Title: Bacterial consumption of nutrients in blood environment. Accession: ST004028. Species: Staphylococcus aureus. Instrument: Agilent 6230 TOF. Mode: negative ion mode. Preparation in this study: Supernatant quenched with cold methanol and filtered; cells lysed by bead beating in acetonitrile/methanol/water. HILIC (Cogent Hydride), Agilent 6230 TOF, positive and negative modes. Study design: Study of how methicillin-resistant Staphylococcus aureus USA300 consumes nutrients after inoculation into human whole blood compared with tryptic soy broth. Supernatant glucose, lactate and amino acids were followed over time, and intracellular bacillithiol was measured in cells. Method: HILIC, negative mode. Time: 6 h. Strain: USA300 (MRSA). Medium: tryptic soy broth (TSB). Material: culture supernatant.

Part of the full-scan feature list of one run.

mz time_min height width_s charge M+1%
732.383 4.57 7.4e3 20 - -
564.304 4.57 6.9e3 11 - -
691.237 4.58 3.1e4 12 1 35
601.248 4.58 2.1e4 16 - -
374.135 4.58 2.1e4 6 - -
753.236 4.58 1.1e4 17 - -
495.223 4.58 9.6e3 13 - -
602.271 4.58 7.9e3 12 - -
686.339 4.58 7.4e3 6 - -
306.918 4.58 6.4e3 35 - -
765.367 4.58 6.1e3 6 - -
685.375 4.58 5.7e3 6 - -
735.203 4.58 5.7e3 7 - -
643.298 4.58 5.7e3 6 - -
531.227 4.60 1.3e4 13 - -
501.236 4.60 1.2e4 24 - -
307.090 4.60 9.9e3 10 - -
236.092 4.60 8.5e3 4 - -
775.217 4.60 7.0e3 12 - -
682.254 4.60 6.0e3 8 - -
398.159 4.62 2.1e4 26 - -
557.267 4.62 1.0e4 36 - -
459.233 4.62 1.0e4 19 - -
230.152 4.62 7.7e3 7 - -
558.284 4.62 6.6e3 13 - -
301.095 4.63 2.8e4 17 - -
758.248 4.63 1.7e4 7 - -
355.129 4.63 1.5e4 21 - -
439.188 4.63 1.2e4 20 - -
494.230 4.63 9.2e3 38 - -
411.171 4.63 7.7e3 6 - -
798.405 4.63 6.7e3 16 - -
504.187 4.63 6.1e3 5 - -
304.077 4.65 2.0e4 7 - -
662.259 4.65 1.1e4 5 - -
506.252 4.65 1.0e4 12 - -
176.091 4.65 6.4e3 23 - -
726.145 4.65 6.0e3 8 - -
413.169 4.67 1.4e4 18 - -
405.203 4.67 1.2e4 13 - -
130.086 4.67 1.0e4 32 - -
650.514 4.67 6.1e3 10 - -
357.132 4.68 2.6e4 26 - -
359.053 4.68 1.6e4 24 - -
404.203 4.68 1.4e4 26 - -
496.304 4.68 8.8e3 7 - -
514.267 4.68 6.7e3 9 - -
703.158 4.70 4.4e4 13 1 35
311.100 4.70 2.5e4 8 - -
186.017 4.70 2.3e4 10 - -
275.120 4.70 1.9e4 12 - -
481.240 4.70 1.7e4 12 - -
434.155 4.70 1.4e4 37 - -
306.121 4.70 7.6e3 32 - -
318.123 4.70 7.6e3 7 - -
589.306 4.70 6.8e3 6 - -
845.271 4.70 6.8e3 8 - -
247.968 4.70 6.7e3 6 - -
783.101 4.70 6.4e3 5 - -
301.099 4.72 3.2e4 15 - -
442.184 4.72 2.3e4 10 - -
725.141 4.72 2.0e4 11 - -
490.183 4.72 1.9e4 17 - -
360.169 4.72 1.7e4 9 - -
349.101 4.72 1.4e4 6 - -
258.020 4.72 1.0e4 7 - -
184.019 4.72 9.8e3 11 - -
136.973 4.72 8.3e3 9 - -
150.041 4.72 8.2e3 8 - -
968.007 4.72 7.2e3 70 - -
632.296 4.73 4.6e4 7 - -
311.047 4.73 2.2e4 21 - -
232.119 4.73 8.6e3 12 - -
389.121 4.75 3.7e4 6 - -
488.264 4.75 3.0e4 10 - -
365.106 4.75 2.9e4 4 - -
472.206 4.75 1.9e4 15 - -
335.087 4.75 1.7e4 35 - -
466.140 4.75 1.3e4 13 - -
202.122 4.75 1.3e4 9 - -
430.228 4.75 1.1e4 7 - -
319.120 4.75 9.8e3 11 - -
347.131 4.75 5.9e3 9 - -
423.209 4.77 1.4e4 10 - -
399.218 4.77 1.2e4 12 - -
524.246 4.77 1.2e4 14 - -
694.271 4.78 8.9e3 58 - -
111.868 4.78 6.2e3 15 - -
432.153 4.80 1.1e4 14 - -
543.252 4.80 7.0e3 10 - -
339.062 4.82 3.0e4 5 - -
607.216 4.82 1.8e4 11 - -
329.029 4.82 1.6e4 5 - -
808.302 4.82 1.4e4 4 - -
602.260 4.82 9.9e3 9 - -
241.055 4.83 4.9e4 5 - -
586.268 4.83 3.5e4 14 - -
249.087 4.83 3.4e4 4 - -
261.041 4.83 3.2e4 4 - -
408.178 4.83 3.1e4 7 - -
294.118 4.83 2.6e4 36 - -
497.144 4.83 2.6e4 4 - -
403.114 4.83 2.5e4 13 - -
492.253 4.83 1.9e4 5 - -
498.145 4.83 1.5e4 5 - -
752.406 4.83 1.3e4 16 - -
303.008 4.83 1.2e4 4 - -
171.005 4.85 4.7e4 12 - -
327.123 4.85 4.3e4 25 - -
390.180 4.85 3.4e4 20 - -
519.262 4.85 2.7e4 13 - -
685.389 4.85 1.6e4 13 - -
466.143 4.85 1.6e4 5 - -
220.072 4.85 1.1e4 19 - -
180.065 4.87 4.8e4 10 - -
277.149 4.87 3.5e4 4 - -
417.207 4.87 2.6e4 27 - -
560.314 4.87 2.5e4 16 - -
272.121 4.87 2.5e4 4 - -
458.196 4.87 2.2e4 17 - -
320.154 4.87 2.1e4 7 - -
645.364 4.87 2.0e4 14 - -
458.260 4.87 2.0e4 30 - -
520.269 4.87 1.6e4 17 - -
250.086 4.87 1.5e4 4 - -
531.215 4.87 1.4e4 8 - -
558.307 4.87 1.3e4 4 - -
618.325 4.87 1.3e4 8 - -
275.114 4.87 1.2e4 7 - -
766.496 4.87 1.2e4 9 - -
614.305 4.87 1.2e4 17 - -
672.393 4.87 1.1e4 16 - -
502.317 4.87 1.1e4 9 - -
641.390 4.87 9.8e3 6 - -
561.289 4.87 9.3e3 13 - -
686.383 4.87 8.3e3 5 - -
444.195 4.88 5.0e4 34 - -
627.403 4.88 4.9e4 16 1 37
523.239 4.88 4.6e4 25 - -
221.091 4.88 4.5e4 16 - -
465.244 4.88 4.2e4 12 1 32
251.107 4.88 4.0e4 16 - -
202.119 4.88 4.0e4 15 - -
451.235 4.88 3.9e4 19 - -
410.242 4.88 3.5e4 13 - -
238.098 4.88 3.5e4 25 - -
415.209 4.88 3.4e4 5 - -
475.244 4.88 3.2e4 5 - -
403.219 4.88 3.1e4 20 - -
287.077 4.88 3.0e4 9 - -
391.196 4.88 3.0e4 6 - -
386.141 4.88 2.9e4 12 - -
395.166 4.88 2.5e4 14 - -
255.059 4.88 2.4e4 7 - -
275.070 4.88 2.4e4 13 - -
493.235 4.88 2.3e4 45 - -
501.241 4.88 2.3e4 18 - -
428.185 4.88 2.2e4 28 - -
524.339 4.88 2.1e4 9 - -
422.191 4.88 2.1e4 5 - -
232.058 4.88 2.0e4 6 - -
180.972 4.88 1.9e4 72 - -
596.287 4.88 1.8e4 55 - -
513.234 4.88 1.7e4 12 - -
499.227 4.88 1.6e4 24 - -
385.237 4.88 1.3e4 17 - -
638.329 4.88 1.1e4 9 - -
726.465 4.88 1.1e4 8 - -
659.377 4.88 1.0e4 15 - -
512.241 4.88 1.0e4 12 - -
756.474 4.88 9.9e3 7 - -
694.443 4.88 9.0e3 12 - -
290.120 4.88 8.8e3 11 - -
217.037 4.88 8.6e3 7 - -
345.126 4.90 4.8e4 23 - -
232.121 4.90 4.4e4 7 - -
456.232 4.90 4.1e4 5 - -
440.193 4.90 3.7e4 8 - -
247.115 4.90 2.8e4 8 - -
270.098 4.90 2.5e4 8 - -
481.234 4.90 2.3e4 8 - -
483.216 4.90 2.0e4 12 1 45
459.232 4.90 2.0e4 10 - -
524.260 4.90 1.7e4 7 - -
476.227 4.90 1.3e4 13 - -
781.517 4.92 1.6e4 4 - -
289.081 4.92 1.2e4 16 - -
496.305 4.92 1.1e4 12 - -
677.363 4.92 7.5e3 9 - -
316.043 4.93 1.7e4 5 - -
667.374 4.93 1.2e4 6 - -
543.257 4.93 1.0e4 10 - -
563.268 4.93 8.6e3 9 - -
579.321 4.95 5.0e4 12 - -
216.042 4.95 4.9e4 7 - -
503.283 4.95 3.5e4 6 - -
562.302 4.95 2.4e4 10 - -
613.308 4.95 2.3e4 18 - -
226.074 4.95 2.3e4 6 - -
718.411 4.95 2.2e4 16 - -
